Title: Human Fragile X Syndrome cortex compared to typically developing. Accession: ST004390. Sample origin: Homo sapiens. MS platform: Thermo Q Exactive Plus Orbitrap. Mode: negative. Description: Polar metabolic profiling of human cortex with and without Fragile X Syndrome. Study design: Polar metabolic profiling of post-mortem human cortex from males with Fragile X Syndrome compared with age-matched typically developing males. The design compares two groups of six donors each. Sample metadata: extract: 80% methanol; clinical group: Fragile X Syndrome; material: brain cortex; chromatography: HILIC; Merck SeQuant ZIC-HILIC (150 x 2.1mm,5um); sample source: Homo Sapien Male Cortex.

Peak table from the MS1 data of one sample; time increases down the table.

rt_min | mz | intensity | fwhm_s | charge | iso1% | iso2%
8.90 | 369.067 | 3.8e4 | 4 | - | - | -
8.90 | 306.050 | 3.7e4 | 3 | - | - | -
8.90 | 250.093 | 6.3e4 | 20 | - | - | -
8.92 | 186.025 | 1.7e5 | 27 | - | - | -
8.92 | 454.171 | 1.5e5 | 12 | - | - | -
8.92 | 349.017 | 1.4e5 | 21 | - | - | -
8.92 | 343.064 | 1.1e5 | 18 | - | - | -
8.92 | 126.030 | 8.8e4 | 66 | - | - | -
8.92 | 383.084 | 8.1e4 | 18 | - | - | -
8.92 | 478.091 | 7.6e4 | 26 | - | - | -
8.92 | 283.105 | 7.5e4 | 27 | - | - | -
8.92 | 228.064 | 6.9e4 | 6 | - | - | -
8.92 | 227.165 | 4.9e4 | 4 | - | - | -
8.92 | 297.083 | 4.8e4 | 11 | - | - | -
8.92 | 347.058 | 3.7e4 | 18 | - | - | -
8.93 | 532.155 | 5.6e4 | 14 | - | - | -
8.95 | 146.039 | 3.5e5 | 7 | - | - | -
8.95 | 196.022 | 3.1e5 | 30 | - | - | -
8.95 | 343.076 | 2.4e5 | 21 | - | - | -
8.95 | 411.079 | 1.9e5 | 16 | 1 | 15 | -
8.95 | 132.054 | 1.8e5 | 24 | - | - | -
8.95 | 130.044 | 1.7e5 | 7 | - | - | -
8.95 | 131.047 | 1.3e5 | 14 | - | - | -
8.95 | 676.093 | 1.2e5 | 23 | 1 | 26 | -
8.95 | 315.069 | 9.1e4 | 20 | - | - | -
8.95 | 148.052 | 8.9e4 | 14 | - | - | -
8.95 | 387.045 | 8.4e4 | 11 | - | - | -
8.95 | 560.068 | 5.0e4 | 18 | - | - | -
8.95 | 262.225 | 4.8e4 | 7 | - | - | -
8.95 | 515.105 | 4.7e4 | 4 | - | - | -
8.95 | 239.023 | 4.6e4 | 4 | - | - | -
8.95 | 354.072 | 4.5e4 | 14 | - | - | -
8.95 | 480.184 | 3.9e4 | 20 | - | - | -
8.97 | 386.063 | 2.5e5 | 12 | 1 | 11 | -
8.97 | 222.044 | 1.5e5 | 13 | 1 | 4 | -
8.97 | 634.154 | 9.2e4 | 13 | 1 | 14 | -
8.97 | 72.008 | 8.6e4 | 8 | - | - | -
8.97 | 335.003 | 6.9e4 | 14 | - | - | -
8.97 | 343.091 | 5.7e4 | 24 | - | - | -
8.97 | 371.059 | 5.4e4 | 16 | - | - | -
8.97 | 586.115 | 3.9e4 | 11 | 1 | 19 | -
8.97 | 283.192 | 3.7e4 | 4 | - | - | -
8.99 | 115.022 | 3.4e5 | 8 | - | - | -
8.99 | 147.051 | 1.0e5 | 7 | - | - | -
8.99 | 240.112 | 9.5e4 | 14 | - | - | -
8.99 | 335.129 | 5.4e4 | 8 | - | - | -
8.99 | 343.125 | 3.8e4 | 20 | - | - | -
8.99 | 546.107 | 3.7e4 | 11 | - | - | -
8.99 | 241.120 | 3.4e4 | 16 | - | - | -
9.00 | 408.044 | 5.6e4 | 18 | - | - | -
9.02 | 174.116 | 3.7e5 | 11 | - | - | -
9.02 | 121.028 | 3.4e5 | 28 | - | - | -
9.02 | 174.058 | 2.9e5 | 16 | - | - | -
9.02 | 130.045 | 1.3e5 | 7 | - | - | -
9.02 | 559.068 | 1.3e5 | 23 | - | - | -
9.02 | 247.039 | 8.6e4 | 13 | - | - | -
9.02 | 176.040 | 8.2e4 | 7 | - | - | -
9.02 | 337.078 | 6.9e4 | 30 | - | - | -
9.02 | 323.092 | 5.7e4 | 20 | - | - | -
9.02 | 220.178 | 4.7e4 | 4 | - | - | -
9.02 | 489.162 | 4.1e4 | 4 | - | - | -
9.02 | 317.066 | 3.4e4 | 4 | - | - | -
9.02 | 662.149 | 6.2e4 | 14 | 1 | 53 | -
9.04 | 160.060 | 1.6e5 | 10 | - | - | -
9.04 | 146.054 | 1.2e5 | 6 | - | - | -
9.04 | 295.228 | 4.6e4 | 8 | - | - | -
9.04 | 257.176 | 4.3e4 | 10 | - | - | -
9.04 | 340.041 | 4.1e4 | 13 | - | - | -
9.04 | 611.180 | 3.4e4 | 4 | - | - | -
9.06 | 334.126 | 1.6e5 | 17 | - | - | -
9.06 | 174.068 | 1.4e5 | 7 | - | - | -
9.06 | 301.053 | 1.1e5 | 18 | 1 | 30 | -
9.06 | 89.020 | 1.0e5 | 6 | - | - | -
9.06 | 145.050 | 9.1e4 | 42 | - | - | -
9.06 | 176.027 | 6.4e4 | 17 | - | - | -
9.06 | 268.076 | 6.0e4 | 17 | - | - | -
9.06 | 246.146 | 4.1e4 | 17 | - | - | -
9.06 | 299.073 | 3.8e4 | 19 | - | - | -
9.09 | 346.055 | 2.8e5 | 20 | - | - | -
9.09 | 174.052 | 2.3e5 | 10 | - | - | -
9.09 | 174.087 | 2.1e5 | 16 | - | - | -
9.09 | 411.129 | 2.0e5 | 11 | 1 | 17 | -
9.09 | 89.042 | 1.7e5 | 10 | - | - | -
9.09 | 217.083 | 1.6e5 | 17 | - | - | -
9.09 | 368.037 | 1.3e5 | 10 | 1 | 11 | -
9.09 | 133.026 | 9.1e4 | 16 | - | - | -
9.09 | 251.052 | 7.3e4 | 18 | - | - | -
9.09 | 195.125 | 7.2e4 | 6 | - | - | -
9.09 | 436.145 | 6.4e4 | 13 | - | - | -
9.09 | 154.086 | 6.1e4 | 63 | - | - | -
9.09 | 163.060 | 5.2e4 | 10 | - | - | -
9.09 | 329.060 | 1.9e5 | 14 | 1 | 13 | -
9.11 | 301.065 | 1.3e5 | 16 | 1 | 16 | -
9.11 | 190.017 | 9.8e4 | 27 | - | - | -
9.11 | 205.960 | 8.7e4 | 19 | - | - | -
9.11 | 272.054 | 6.1e4 | 14 | - | - | -
9.11 | 365.002 | 4.4e4 | 13 | - | - | -
9.11 | 113.047 | 3.9e4 | 6 | - | - | -
9.11 | 479.238 | 3.7e4 | 13 | 1 | 17 | -
9.11 | 174.009 | 3.7e4 | 9 | - | - | -
